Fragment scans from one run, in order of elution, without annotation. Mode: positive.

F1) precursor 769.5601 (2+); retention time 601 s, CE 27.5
184.0738 100
146.9821 13
597.4866 12
185.0772 7
721.4794 5
780.5524 5
586.4986 5
575.5042 4
125.0002 3
598.4895 2

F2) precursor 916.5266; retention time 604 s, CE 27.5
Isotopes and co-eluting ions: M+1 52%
146.9821 100
597.4865 93
721.4791 35
86.0971 34
575.5045 29
780.5527 26
207.0395 6
465.2389 5
71.0738 4
96.9645 3
81.0707 3
95.0861 3
109.1017 2
188.0088 2

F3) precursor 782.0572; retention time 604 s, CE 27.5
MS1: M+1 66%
184.0736 100
146.9819 63
86.0970 27
598.4896 17
576.5078 8
599.4925 4
147.9853 4
95.0861 3
597.4859 3
207.0395 3
81.0705 3
87.1004 3
722.4821 3
71.0737 2
109.1016 2

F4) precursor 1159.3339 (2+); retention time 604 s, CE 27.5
597.4867 100
780.5526 64
721.4793 57
598.4901 35
781.5558 29
575.5048 26
722.4828 22
576.5080 9
198.0894 5
465.2388 4
599.4938 3
782.5569 3
723.4841 2
207.0396 2
623.5044 2

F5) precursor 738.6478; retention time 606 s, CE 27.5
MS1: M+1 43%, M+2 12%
184.0738 100
86.0971 5

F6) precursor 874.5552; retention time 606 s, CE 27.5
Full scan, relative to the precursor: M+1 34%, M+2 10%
146.9821 100
623.5020 92
86.0971 34
747.4947 33
601.5204 27
806.5681 19
96.9636 5
207.0398 4
465.2385 3
71.0738 3
95.0862 3
81.0706 3
184.0738 3

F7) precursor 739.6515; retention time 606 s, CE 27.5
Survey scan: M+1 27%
184.0737 100
185.0771 13
556.5077 9
86.0971 8
680.5010 3
146.9820 3
125.0001 2

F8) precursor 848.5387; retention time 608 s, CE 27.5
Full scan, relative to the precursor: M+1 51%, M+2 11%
146.9821 100
597.4868 91
721.4792 35
86.0971 35
575.5046 29
780.5527 22
207.0396 5
465.2387 4
95.0862 3
81.0706 3
71.0737 2

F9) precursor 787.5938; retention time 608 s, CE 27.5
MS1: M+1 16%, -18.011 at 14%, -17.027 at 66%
184.0738 100
185.0772 33
186.0780 23
86.0971 8
187.0814 3

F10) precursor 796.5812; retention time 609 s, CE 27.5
184.0738 100
162.9560 30
86.0971 21
737.4537 3
575.5054 2

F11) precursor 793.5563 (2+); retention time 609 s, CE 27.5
184.0738 100
146.9821 58
666.4844 39
542.4921 36
597.4864 30
623.5018 29
185.0772 16
725.5582 14
721.4790 12
747.4948 12
575.5041 10
780.5532 9
806.5670 9
598.4902 8
601.5197 7
624.5057 6
622.4891 6
652.5389 5
621.4862 5
186.0780 4
722.4818 3
465.2386 3

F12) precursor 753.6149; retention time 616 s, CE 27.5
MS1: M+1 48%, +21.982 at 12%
184.0737 100
86.0971 5

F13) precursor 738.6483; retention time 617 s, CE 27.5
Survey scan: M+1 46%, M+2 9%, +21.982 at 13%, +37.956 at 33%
184.0739 100
164.0087 6
86.0972 5
597.4866 5
120.9666 4
575.5048 3

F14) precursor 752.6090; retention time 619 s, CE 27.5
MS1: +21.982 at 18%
184.0737 100
86.0971 6

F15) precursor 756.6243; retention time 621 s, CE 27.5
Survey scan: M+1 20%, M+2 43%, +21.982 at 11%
184.0738 100
185.0772 28
186.0781 19
86.0972 7
187.0813 3

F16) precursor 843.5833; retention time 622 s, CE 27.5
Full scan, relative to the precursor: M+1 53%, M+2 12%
146.9821 100
592.5306 71
86.0971 32
716.5229 30
570.5485 29
775.5967 19
207.0398 6
474.2985 4
184.0738 2
71.0738 2

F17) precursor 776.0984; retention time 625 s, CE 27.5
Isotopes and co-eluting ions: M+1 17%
146.9820 100
86.0971 33
592.5306 28
570.5486 18
593.5339 6
716.5231 5
207.0397 5
95.0862 4
571.5520 3
71.0738 3
81.0706 3
474.2982 3
71.0863 3
57.0708 3
109.1017 2
272.2970 2

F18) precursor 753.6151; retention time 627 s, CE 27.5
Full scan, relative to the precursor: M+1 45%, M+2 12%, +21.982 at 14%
184.0738 100
86.0972 5

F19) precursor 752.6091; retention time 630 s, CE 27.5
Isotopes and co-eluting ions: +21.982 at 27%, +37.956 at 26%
184.0738 100
86.0971 6

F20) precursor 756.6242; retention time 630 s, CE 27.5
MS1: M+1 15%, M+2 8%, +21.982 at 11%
184.0738 100
185.0772 27
186.0781 19
86.0971 7
187.0814 3

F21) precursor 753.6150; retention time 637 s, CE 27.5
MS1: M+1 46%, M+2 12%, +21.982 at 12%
184.0738 100
86.0971 5

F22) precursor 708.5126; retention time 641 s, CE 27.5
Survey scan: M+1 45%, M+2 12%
495.2672 100
551.3300 74
607.3924 34
439.2043 16
611.3873 11
555.3246 10
663.4551 7
667.4496 6
55.0295 6
184.0737 3

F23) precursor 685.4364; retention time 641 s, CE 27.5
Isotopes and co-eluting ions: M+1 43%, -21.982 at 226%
685.4374 100
685.3146 1
685.5602 1
685.5349 1

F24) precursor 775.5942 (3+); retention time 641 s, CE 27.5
592.5305 100
716.5229 54
775.5966 39
570.5485 38
184.0738 9
355.0705 7
356.0711 6
474.2982 4
299.0625 4
359.0292 3
360.0292 3
185.0772 2
285.0103 2

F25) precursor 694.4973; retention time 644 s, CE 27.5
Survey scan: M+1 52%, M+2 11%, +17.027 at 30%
495.2671 100
551.3299 79
607.3924 35
439.2041 15
611.3875 12
555.3248 11
184.0738 10
663.4545 7
667.4496 6
55.0295 6
185.0772 3
57.0708 2

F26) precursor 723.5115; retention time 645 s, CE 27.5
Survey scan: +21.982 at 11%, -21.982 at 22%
60.0817 100
60.0566 42
552.3332 40
496.2712 40
495.2675 29
59.0613 23
608.3963 19
184.0737 19
551.3290 12
96.9622 9
120.9665 8
61.0851 8
164.0088 7
96.9658 6
612.3912 5
540.4764 5
556.3284 5
439.2050 5
607.3920 5
668.4527 4
185.0772 4
664.4616 4

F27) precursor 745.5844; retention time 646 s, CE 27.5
184.0738 100
185.0772 29
186.0780 18
86.0971 6

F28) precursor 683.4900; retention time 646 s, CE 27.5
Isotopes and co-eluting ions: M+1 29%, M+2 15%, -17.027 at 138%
497.2735 100
554.3391 100
498.2765 92
553.3359 62
610.4022 50
496.2704 36
441.2116 21
609.3989 19
614.3964 14
557.3315 13
613.3947 11
666.4630 11
552.3337 9
558.3360 9
96.9654 9
442.2132 8
670.4584 8
440.2072 8
57.0708 6
96.9619 6
556.3266 5
439.2047 4

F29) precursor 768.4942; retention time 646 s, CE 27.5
184.0737 100
86.0971 7
125.0002 2

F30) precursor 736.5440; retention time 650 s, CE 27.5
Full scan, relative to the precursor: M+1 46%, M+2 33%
74.0972 100
184.0738 14
495.2671 7
551.3297 5
185.0771 3
96.9637 3
607.3939 2
57.0708 2

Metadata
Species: Homo sapiens
Mass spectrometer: Thermo Q Exactive Orbitrap
Study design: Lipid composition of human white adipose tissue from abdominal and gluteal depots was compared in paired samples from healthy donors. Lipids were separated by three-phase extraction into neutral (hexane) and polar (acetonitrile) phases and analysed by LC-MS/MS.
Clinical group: healthy
Extract: acetonitrile phase (polar lipids)
Material: adipose tissue
Sample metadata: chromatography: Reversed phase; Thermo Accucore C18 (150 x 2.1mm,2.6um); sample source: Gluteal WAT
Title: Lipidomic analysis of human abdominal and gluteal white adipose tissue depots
